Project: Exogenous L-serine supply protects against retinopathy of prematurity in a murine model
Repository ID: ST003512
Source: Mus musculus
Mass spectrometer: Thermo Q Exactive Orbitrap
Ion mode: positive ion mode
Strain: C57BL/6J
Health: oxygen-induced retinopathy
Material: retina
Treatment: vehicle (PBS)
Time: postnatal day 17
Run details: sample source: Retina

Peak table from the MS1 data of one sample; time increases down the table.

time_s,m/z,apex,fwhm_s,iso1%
584,170.064,2.3e4,59,-
586,240.053,1.2e5,19,-
586,163.132,6.3e4,13,-
586,143.994,5.8e4,12,-
586,196.063,5.2e4,10,-
586,205.024,4.6e4,9,-
586,133.076,4.3e4,13,-
586,227.006,3.7e4,9,-
586,204.032,3.3e4,7,-
586,285.147,3.2e4,11,-
586,110.060,3.0e4,14,-
586,307.026,2.6e4,16,-
586,302.027,2.6e4,7,-
586,92.050,2.2e4,6,-
587,94.065,2.3e5,11,-
587,139.052,1.4e5,13,-
587,185.962,1.2e5,14,-
587,219.097,9.7e4,12,-
587,760.583,6.5e4,24,49
587,219.047,4.8e4,9,-
587,73.078,4.4e4,10,-
587,96.081,4.3e4,13,-
587,145.013,4.1e4,32,-
587,163.980,2.9e4,10,-
587,332.074,2.9e4,9,-
587,221.793,2.7e4,25,-
587,218.113,2.6e4,5,-
587,157.235,2.5e4,14,-
587,77.104,2.4e4,14,-
587,77.079,2.4e4,13,-
589,76.088,6.9e4,13,-
589,283.116,6.1e4,11,-
589,279.118,4.9e4,12,-
589,119.067,3.4e4,13,-
589,206.066,2.3e4,18,-
589,285.297,2.2e4,14,-
590,123.097,1.2e5,12,-
590,182.037,1.1e5,7,-
590,80.050,6.3e4,17,-
590,73.078,5.1e4,9,-
590,75.100,3.5e4,33,-
590,165.017,3.3e4,13,-
590,834.598,3.1e4,22,53
590,353.780,2.7e4,11,-
590,333.085,2.7e4,9,-
590,166.097,2.4e4,18,-
592,72.070,2.1e5,13,-
592,84.550,3.3e4,33,-
592,363.153,3.0e4,11,-
592,806.566,2.9e4,29,45
592,462.081,2.9e4,16,-
592,337.106,2.8e4,9,-
592,108.081,2.8e4,12,-
592,810.598,2.4e4,19,-
592,78.314,2.2e4,22,-
593,160.107,7.8e4,15,-
593,183.078,7.5e4,12,-
593,129.064,3.3e4,12,-
593,261.054,2.7e4,14,-
593,788.614,2.7e4,20,-
593,122.096,2.3e4,29,-
593,88.445,2.2e4,18,-
593,175.118,2.2e4,18,-
594,182.125,2.1e5,14,9
594,144.096,8.2e4,14,-
594,109.065,6.8e4,11,-
594,165.092,6.6e4,10,-
594,119.072,3.8e4,11,-
594,126.072,3.4e4,9,-
594,91.070,2.8e4,12,-
594,117.057,2.8e4,11,-
594,155.070,2.5e4,21,-
594,137.072,2.5e4,10,-
594,185.053,2.3e4,10,-
596,98.078,2.4e5,12,-
596,101.070,1.3e5,12,-
596,137.059,1.2e5,14,-
596,173.081,6.2e4,14,-
596,134.060,5.9e4,8,-
596,123.019,4.6e4,10,-
596,322.105,4.4e4,10,-
596,163.071,3.0e4,7,-
597,191.104,2.6e5,12,-
597,204.133,2.5e5,11,-
597,156.074,2.3e5,8,-
597,204.063,2.0e5,14,14
597,103.054,1.1e5,15,-
597,136.046,1.1e5,12,-
597,194.044,1.0e5,8,-
597,181.033,1.0e5,11,-
597,213.097,9.1e4,9,-
597,226.044,7.9e4,11,-
597,260.057,7.3e4,14,-
597,225.126,6.3e4,12,-
597,107.049,5.9e4,14,-
597,247.108,4.3e4,15,-
597,214.089,4.2e4,8,-
597,129.091,3.8e4,15,-
597,284.134,3.0e4,11,-
597,103.123,2.8e4,61,-
